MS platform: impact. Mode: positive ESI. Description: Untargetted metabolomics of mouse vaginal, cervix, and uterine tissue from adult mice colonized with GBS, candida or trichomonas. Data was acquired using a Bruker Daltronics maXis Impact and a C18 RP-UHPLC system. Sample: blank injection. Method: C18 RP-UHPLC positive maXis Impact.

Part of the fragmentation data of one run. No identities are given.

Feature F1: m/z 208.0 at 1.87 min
#1 85.0:136
#2 105.0:38
#3 121.0:74
#4 123.0:38
#5 139.0:164
#6 141.0:67
#7 143.0:32
#8 148.9:30
#9 157.0:263
#10 159.0:52
#11 159.0:65
#12 167.0:50
#13 171.0:35
#14 175.0:999
#15 176.0:33
#16 177.0:52
#17 184.0:25
#18 185.0:308
#19 191.9:31
#20 193.0:44
#21 200.9:35
#22 203.0:38

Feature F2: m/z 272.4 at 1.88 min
#1 85.0:30
#2 158.9:32
#3 176.9:22
#4 198.9:93
#5 208.9:21
#6 216.9:142
#7 230.9:21
#8 232.9:21
#9 235.0:999
#10 239.9:34
#11 248.9:31
#12 251.9:21
#13 253.0:317
#14 262.9:22
#15 264.9:27
#16 269.9:44

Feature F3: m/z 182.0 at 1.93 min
#1 85.0:169
#2 98.0:108
#3 114.0:127
#4 116.9:91
#5 121.0:83
#6 132.0:82
#7 134.0:188
#8 134.9:115
#9 137.0:58
#10 139.0:126
#11 141.0:62
#12 143.0:379
#13 153.0:119
#14 157.0:295
#15 159.0:144
#16 171.0:168
#17 175.0:999
#18 176.0:60
#19 177.0:381

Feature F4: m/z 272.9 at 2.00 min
#1 176.9:29
#2 198.9:109
#3 216.9:124
#4 230.9:35
#5 235.0:999
#6 236.0:32
#7 239.9:25
#8 248.9:25
#9 253.0:285
#10 258.0:23
#11 261.4:27
#12 262.9:25
#13 269.9:40

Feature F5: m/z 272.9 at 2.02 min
#1 198.9:104
#2 216.9:191
#3 235.0:999
#4 235.9:23
#5 239.9:28
#6 248.9:26
#7 250.9:30
#8 253.0:285
#9 258.0:26
#10 260.9:20
#11 269.9:52
#12 270.4:24

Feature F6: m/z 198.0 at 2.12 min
#1 85.0:50
#2 97.0:41
#3 103.0:33
#4 107.0:70
#5 117.0:32
#6 121.0:102
#7 122.9:38
#8 125.0:57
#9 134.9:31
#10 139.0:111
#11 141.0:74
#12 153.0:41
#13 157.0:356
#14 159.0:173
#15 171.0:36
#16 172.0:28
#17 175.0:999
#18 176.0:67
#19 177.0:564
#20 189.0:27
#21 193.0:138
#22 195.0:210

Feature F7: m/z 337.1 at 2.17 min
#1 212.9:56
#2 269.9:115
#3 272.9:58
#4 276.9:239
#5 277.9:66
#6 290.9:238
#7 291.9:61
#8 294.9:999
#9 295.9:157
#10 296.9:120
#11 297.9:69
#12 299.9:156
#13 308.9:162
#14 309.9:80
#15 310.9:113
#16 312.9:663
#17 313.9:77
#18 314.9:99
#19 317.9:118
#20 326.9:61
#21 331.2:65
#22 337.1:223

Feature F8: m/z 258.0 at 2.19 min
#1 85.0:55
#2 125.0:26
#3 143.0:62
#4 158.9:87
#5 176.9:26
#6 194.9:32
#7 198.9:122
#8 212.9:102
#9 216.9:166
#10 230.9:80
#11 235.0:999
#12 235.9:88
#13 236.9:92
#14 248.9:117
#15 250.9:41
#16 253.0:380
#17 254.0:60
#18 255.0:43

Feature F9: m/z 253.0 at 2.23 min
#1 158.9:20
#2 173.0:21
#3 175.0:23
#4 194.9:20
#5 198.9:102
#6 216.9:158
#7 230.9:45
#8 232.9:21
#9 235.0:999
#10 236.0:91
#11 236.9:70
#12 239.9:41
#13 248.9:28
#14 253.0:357

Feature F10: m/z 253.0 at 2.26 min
#1 158.9:29
#2 173.0:26
#3 175.0:41
#4 198.9:91
#5 216.9:122
#6 218.9:24
#7 230.9:42
#8 232.9:38
#9 235.0:999
#10 236.0:99
#11 237.0:74
#12 239.9:29
#13 248.9:32
#14 253.0:351

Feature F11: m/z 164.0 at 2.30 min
#1 85.0:483
#2 103.0:99
#3 116.0:71
#4 121.0:70
#5 125.0:154
#6 126.0:47
#7 134.0:661
#8 134.5:90
#9 134.9:88
#10 135.0:75
#11 143.0:999
#12 144.0:123
#13 146.0:93
#14 153.0:65
#15 164.0:110

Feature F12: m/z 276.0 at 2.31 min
#1 198.9:61
#2 216.9:126
#3 235.0:999
#4 236.0:81
#5 236.9:66
#6 248.9:21
#7 253.0:274
#8 254.0:22

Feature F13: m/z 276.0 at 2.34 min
#1 198.9:88
#2 216.9:152
#3 235.0:999
#4 236.0:94
#5 236.9:95
#6 253.0:304
#7 254.0:29
#8 255.0:24
#9 258.0:26

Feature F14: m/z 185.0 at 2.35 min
#1 85.0:47
#2 98.0:113
#3 105.0:55
#4 107.0:64
#5 114.0:63
#6 118.9:74
#7 123.0:70
#8 125.0:132
#9 134.0:500
#10 135.0:56
#11 139.0:165
#12 141.0:48
#13 143.0:999
#14 143.5:115
#15 144.0:77
#16 152.0:57
#17 153.0:67
#18 157.0:164
#19 159.0:72
#20 173.0:103
#21 175.0:684
#22 185.0:96

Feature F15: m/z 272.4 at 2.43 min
#1 85.0:22
#2 176.9:21
#3 198.9:115
#4 216.9:111
#5 232.9:22
#6 234.9:20
#7 235.0:999
#8 239.9:24
#9 242.9:24
#10 253.0:255
#11 262.9:26
#12 269.9:52
#13 270.9:23

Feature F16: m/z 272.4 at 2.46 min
#1 158.9:34
#2 174.9:24
#3 193.9:21
#4 198.9:82
#5 216.9:148
#6 235.0:999
#7 237.9:21
#8 239.9:43
#9 250.9:27
#10 253.0:243
#11 260.9:23
#12 262.9:20
#13 269.9:60
#14 270.4:30

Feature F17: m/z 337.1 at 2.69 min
#1 259.9:58
#2 260.9:69
#3 269.9:97
#4 276.9:356
#5 279.9:57
#6 286.9:60
#7 290.9:150
#8 291.9:78
#9 294.9:999
#10 295.9:280
#11 296.9:169
#12 299.9:57
#13 307.4:73
#14 308.9:304
#15 312.9:739
#16 313.9:104
#17 314.9:87
#18 317.9:101
#19 326.9:76
#20 327.9:59
#21 331.2:109
#22 337.1:258

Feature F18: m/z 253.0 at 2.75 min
#1 173.0:32
#2 175.0:53
#3 176.9:31
#4 195.0:31
#5 198.9:108
#6 212.9:22
#7 212.9:27
#8 216.9:197
#9 230.9:44
#10 232.9:50
#11 235.0:999
#12 236.0:113
#13 237.0:82
#14 239.9:41
#15 248.9:52
#16 253.0:362

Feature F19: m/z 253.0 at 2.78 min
#1 158.9:36
#2 175.0:31
#3 176.9:29
#4 185.0:25
#5 198.9:80
#6 200.9:31
#7 212.9:31
#8 216.9:139
#9 221.9:31
#10 230.9:70
#11 232.9:54
#12 233.4:21
#13 235.0:999
#14 236.0:97
#15 237.0:61
#16 239.9:36
#17 240.4:20
#18 248.9:46
#19 249.4:26
#20 253.0:287

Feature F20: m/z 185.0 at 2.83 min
#1 85.0:125
#2 97.0:48
#3 98.0:77
#4 107.0:68
#5 116.0:91
#6 117.0:51
#7 118.9:58
#8 121.0:81
#9 125.0:157
#10 134.0:532
#11 135.0:61
#12 139.0:116
#13 143.0:999
#14 143.5:154
#15 144.0:48
#16 157.0:333
#17 159.0:56
#18 171.0:45
#19 173.0:102
#20 173.5:55
#21 175.0:728
#22 185.0:125

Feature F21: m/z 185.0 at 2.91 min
#1 85.0:100
#2 98.0:127
#3 105.0:141
#4 121.0:91
#5 123.0:68
#6 125.0:254
#7 132.0:63
#8 134.0:452
#9 139.0:191
#10 142.0:62
#11 143.0:999
#12 143.5:147
#13 144.0:87
#14 146.0:60
#15 153.0:66
#16 155.0:85
#17 157.0:385
#18 164.0:109
#19 171.0:60
#20 173.0:124
#21 175.0:985
#22 185.0:149

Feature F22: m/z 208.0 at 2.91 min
#1 85.0:163
#2 103.0:30
#3 105.0:30
#4 121.0:53
#5 121.0:38
#6 123.0:64
#7 139.0:142
#8 139.0:24
#9 141.0:43
#10 143.0:32
#11 157.0:307
#12 159.0:37
#13 159.0:63
#14 167.0:78
#15 173.0:37
#16 175.0:999
#17 176.0:46
#18 177.0:94
#19 185.0:323
#20 187.0:32
#21 193.0:64
#22 195.0:27

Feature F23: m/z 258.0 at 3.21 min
#1 85.0:24
#2 143.0:39
#3 158.9:36
#4 176.9:34
#5 194.9:22
#6 194.9:34
#7 198.9:113
#8 212.9:51
#9 216.9:151
#10 230.9:65
#11 235.0:999
#12 235.9:78
#13 237.0:106
#14 248.9:112
#15 253.0:417
#16 254.0:43
#17 255.0:54

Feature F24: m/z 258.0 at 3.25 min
#1 85.0:34
#2 143.0:23
#3 158.9:48
#4 176.9:40
#5 194.9:35
#6 195.0:24
#7 198.9:121
#8 212.9:36
#9 216.9:142
#10 217.9:20
#11 230.9:50
#12 235.0:999
#13 236.0:93
#14 236.9:127
#15 248.9:66
#16 253.0:331
#17 254.0:36
#18 255.0:71

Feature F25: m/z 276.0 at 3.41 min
#1 198.9:62
#2 216.9:170
#3 235.0:999
#4 236.0:98
#5 236.9:75
#6 253.0:321
#7 254.0:24

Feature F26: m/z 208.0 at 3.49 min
#1 85.0:191
#2 103.0:37
#3 105.0:31
#4 121.0:74
#5 123.0:60
#6 139.0:175
#7 141.0:26
#8 157.0:416
#9 159.0:119
#10 167.0:31
#11 171.0:25
#12 173.0:23
#13 174.9:32
#14 175.0:999
#15 176.0:21
#16 177.0:46
#17 185.0:428
#18 186.0:24
#19 187.0:23
#20 193.0:58
#21 203.0:32

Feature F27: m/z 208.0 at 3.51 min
#1 85.0:125
#2 103.0:26
#3 105.0:43
#4 121.0:44
#5 121.0:27
#6 123.0:21
#7 139.0:176
#8 141.0:39
#9 148.9:21
#10 157.0:338
#11 159.0:78
#12 167.0:60
#13 171.0:30
#14 175.0:999
#15 176.0:32
#16 177.0:42
#17 185.0:412
#18 193.0:22
#19 200.9:30

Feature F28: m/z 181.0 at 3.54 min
#1 98.0:81
#2 114.0:55
#3 116.9:60
#4 121.0:66
#5 132.0:108
#6 134.0:52
#7 134.9:54
#8 139.0:191
#9 141.0:143
#10 143.0:54
#11 153.0:97
#12 157.0:295
#13 159.0:164
#14 175.0:999
#15 176.0:56
#16 177.0:283

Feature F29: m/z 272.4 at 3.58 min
#1 198.9:105
#2 209.9:21
#3 213.0:21
#4 216.9:168
#5 235.0:999
#6 237.9:22
#7 248.9:35
#8 250.9:24
#9 253.0:398
#10 258.0:28
#11 266.9:28
#12 269.9:69

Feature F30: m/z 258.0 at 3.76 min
#1 85.0:46
#2 143.0:25
#3 158.9:50
#4 176.9:21
#5 194.9:32
#6 194.9:38
#7 198.9:104
#8 212.9:47
#9 216.9:224
#10 218.9:22
#11 230.9:57
#12 231.9:20
#13 235.0:999
#14 236.0:122
#15 236.9:116
#16 248.9:105
#17 253.0:369
#18 255.0:66

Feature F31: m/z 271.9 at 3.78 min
#1 193.9:51
#2 198.9:157
#3 212.9:74
#4 216.9:219
#5 219.9:52
#6 232.9:51
#7 235.0:999
#8 253.0:230
#9 262.9:54
#10 269.9:148

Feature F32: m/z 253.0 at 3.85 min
#1 158.9:46
#2 176.9:44
#3 198.9:76
#4 200.9:54
#5 213.9:43
#6 214.9:47
#7 216.9:133
#8 221.9:67
#9 223.9:42
#10 230.9:177
#11 232.9:210
#12 233.4:44
#13 235.0:999
#14 235.9:116
#15 236.9:73
#16 239.9:68
#17 240.9:56
#18 248.9:111
#19 253.0:416

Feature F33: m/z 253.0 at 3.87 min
#1 85.0:46
#2 158.9:80
#3 173.0:87
#4 176.9:60
#5 194.9:47
#6 198.9:129
#7 201.9:58
#8 212.9:87
#9 216.9:182
#10 221.9:56
#11 230.9:137
#12 231.4:59
#13 232.9:127
#14 235.0:999
#15 235.9:77
#16 236.9:103
#17 239.9:81
#18 248.9:188
#19 253.0:330

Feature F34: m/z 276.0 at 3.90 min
#1 198.9:49
#2 216.9:145
#3 235.0:999
#4 236.0:97
#5 236.9:79
#6 253.0:325
#7 254.0:34

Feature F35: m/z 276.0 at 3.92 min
#1 85.0:25
#2 198.9:85
#3 216.9:140
#4 235.0:999
#5 235.9:74
#6 236.9:73
#7 253.0:309
#8 254.0:21
#9 255.0:25
#10 258.0:22

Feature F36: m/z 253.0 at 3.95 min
#1 158.9:153
#2 194.9:51
#3 198.9:109
#4 204.9:49
#5 212.9:55
#6 216.9:151
#7 217.9:59
#8 230.9:145
#9 231.4:49
#10 231.9:70
#11 232.9:148
#12 233.9:53
#13 234.9:58
#14 235.0:999
#15 236.0:55
#16 236.9:67
#17 239.9:113
#18 248.9:89
#19 253.0:338

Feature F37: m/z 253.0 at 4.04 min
#1 85.0:88
#2 158.9:120
#3 175.0:82
#4 176.9:63
#5 194.9:68
#6 198.9:120
#7 202.9:53
#8 212.9:52
#9 214.9:68
#10 216.9:243
#11 230.9:160
#12 231.4:64
#13 232.9:238
#14 235.0:999
#15 236.0:92
#16 236.9:100
#17 239.9:181
#18 240.4:56
#19 248.9:144
#20 250.9:53
#21 253.0:500

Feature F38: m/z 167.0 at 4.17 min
#1 85.0:999
#2 103.0:150
#3 121.0:23
#4 121.0:76
#5 134.0:40
#6 139.0:24
#7 143.0:101

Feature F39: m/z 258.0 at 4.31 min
#1 85.0:32
#2 140.9:23
#3 158.9:102
#4 176.9:41
#5 194.9:62
#6 195.0:35
#7 198.9:118
#8 212.9:77
#9 216.9:202
#10 230.9:44
#11 235.0:999
#12 235.9:89
#13 236.9:93
#14 248.9:105
#15 253.0:379
#16 254.0:36
#17 255.0:82

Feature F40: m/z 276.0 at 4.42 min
#1 189.0:20
#2 198.9:84
#3 216.9:170
#4 235.0:999
#5 236.0:62
#6 237.0:87
#7 253.0:370
#8 254.0:50
#9 255.0:22

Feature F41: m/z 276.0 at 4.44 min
#1 198.9:122
#2 216.9:152
#3 235.0:999
#4 236.0:76
#5 237.0:102
#6 248.9:27
#7 253.0:313
#8 254.0:44

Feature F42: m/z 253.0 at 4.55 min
#1 85.0:135
#2 158.9:133
#3 171.0:60
#4 176.9:69
#5 194.9:121
#6 198.9:114
#7 212.9:65
#8 212.9:135
#9 216.9:163
#10 218.9:67
#11 221.9:60
#12 230.9:258
#13 232.9:289
#14 233.4:56
#15 235.0:999
#16 236.0:77
#17 236.9:60
#18 239.9:92
#19 240.9:55
#20 248.9:130
#21 253.0:385

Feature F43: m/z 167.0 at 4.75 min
#1 85.0:999
#2 103.0:158
#3 121.0:89
#4 125.0:33
#5 134.0:32
#6 139.0:43
#7 143.0:111

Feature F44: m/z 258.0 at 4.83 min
#1 85.0:65
#2 158.9:141
#3 171.0:37
#4 186.9:48
#5 194.9:47
#6 194.9:69
#7 198.9:235
#8 200.9:38
#9 216.9:104
#10 217.9:34
#11 230.9:129
#12 235.0:999
#13 236.0:87
#14 236.9:85
#15 248.9:146
#16 250.9:42
#17 253.0:347
#18 254.0:51
#19 255.0:86
#20 258.0:42

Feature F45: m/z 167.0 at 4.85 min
#1 85.0:999
#2 103.0:293
#3 121.0:70
#4 125.0:82
#5 134.0:45
#6 139.0:34
#7 143.0:146

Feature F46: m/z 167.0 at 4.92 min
#1 85.0:999
#2 103.0:165
#3 121.0:59
#4 125.0:22
#5 125.5:21
#6 134.0:31
#7 143.0:102

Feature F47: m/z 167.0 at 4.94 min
#1 85.0:999
#2 103.0:143
#3 121.0:78
#4 134.0:35
#5 143.0:108

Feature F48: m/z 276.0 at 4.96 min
#1 171.0:20
#2 198.9:102
#3 216.9:129
#4 232.9:23
#5 235.0:999
#6 236.0:92
#7 237.0:94
#8 253.0:275
#9 254.0:55
#10 258.0:31

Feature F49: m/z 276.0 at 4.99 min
#1 85.0:22
#2 198.9:106
#3 216.9:154
#4 232.9:27
#5 235.0:999
#6 236.0:98
#7 236.9:70
#8 248.9:27
#9 252.9:24
#10 253.0:301
#11 254.0:41
#12 255.0:21
#13 266.9:32

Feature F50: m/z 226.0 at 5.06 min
#1 101.9:60
#2 121.0:71
#3 139.0:61
#4 142.0:49
#5 157.0:187
#6 159.0:52
#7 167.0:49
#8 175.0:999
#9 176.0:50
#10 177.0:108
#11 185.0:718
#12 193.0:86
#13 193.9:88
#14 200.9:90
#15 203.0:45

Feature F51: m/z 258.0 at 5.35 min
#1 85.0:74
#2 158.9:149
#3 176.9:89
#4 194.9:45
#5 194.9:73
#6 198.9:97
#7 212.9:61
#8 216.9:137
#9 230.9:129
#10 234.9:999
#11 236.0:131
#12 236.9:137
#13 248.9:218
#14 253.0:450
#15 254.0:69
#16 255.0:77
#17 258.0:42

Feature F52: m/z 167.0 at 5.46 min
#1 85.0:999
#2 103.0:159
#3 121.0:44
#4 134.0:64
#5 139.0:44
#6 143.0:106

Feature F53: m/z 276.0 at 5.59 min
#1 134.9:24
#2 176.9:28
#3 198.9:56
#4 207.0:21
#5 212.9:29
#6 216.9:154
#7 221.9:24
#8 234.9:34
#9 235.0:999
#10 236.0:68
#11 236.9:54
#12 248.9:27
#13 250.9:23
#14 252.9:23
#15 253.0:205
#16 255.0:27
#17 267.0:24
#18 269.9:26

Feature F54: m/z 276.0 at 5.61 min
#1 85.0:26
#2 158.9:29
#3 171.0:29
#4 198.9:87
#5 199.9:22
#6 210.0:21
#7 212.9:54
#8 216.9:142
#9 222.9:25
#10 230.9:46
#11 232.9:24
#12 235.0:999
#13 235.9:93
#14 237.0:35
#15 248.9:30
#16 253.0:246
#17 254.0:28
#18 255.0:35
#19 258.0:36
#20 269.9:49

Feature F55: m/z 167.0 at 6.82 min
#1 85.0:999
#2 103.0:173
#3 121.0:122
#4 125.0:35
#5 134.0:70
#6 139.0:24
#7 143.0:90

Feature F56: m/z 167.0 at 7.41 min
#1 85.0:999
#2 103.0:141
#3 121.0:58
#4 134.0:58
#5 143.0:100

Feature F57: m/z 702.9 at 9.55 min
#1 159.0:255
#2 184.1:54
#3 227.0:999
#4 362.9:112

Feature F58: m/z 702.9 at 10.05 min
#1 91.0:118
#2 159.0:226
#3 227.0:999
#4 228.0:34
#5 294.9:44
#6 362.9:128
#7 430.9:60

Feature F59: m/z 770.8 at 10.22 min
#1 91.0:42
#2 159.0:124
#3 226.9:55
#4 227.0:999
#5 228.0:26
#6 266.0:28
#7 294.9:67
#8 362.9:219
#9 430.9:130
#10 498.9:29

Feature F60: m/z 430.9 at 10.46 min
#1 91.0:933
#2 92.0:34
#3 158.9:24
#4 159.0:999
#5 160.0:30
#6 184.9:28
#7 227.0:488
#8 229.0:25
#9 300.9:22
#10 429.3:30

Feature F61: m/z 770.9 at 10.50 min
#1 91.0:38
#2 159.0:150
#3 227.0:999
#4 266.0:47
#5 294.9:75
#6 362.9:176
#7 430.9:150
#8 498.9:33

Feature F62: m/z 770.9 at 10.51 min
#1 91.0:62
#2 159.0:182
#3 227.0:999
#4 228.0:37
#5 266.0:42
#6 294.9:45
#7 362.9:185
#8 430.9:88

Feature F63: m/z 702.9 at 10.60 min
#1 91.0:64
#2 159.0:258
#3 227.0:999
#4 228.0:38
#5 266.0:37
#6 294.9:71
#7 362.9:138
#8 430.9:62
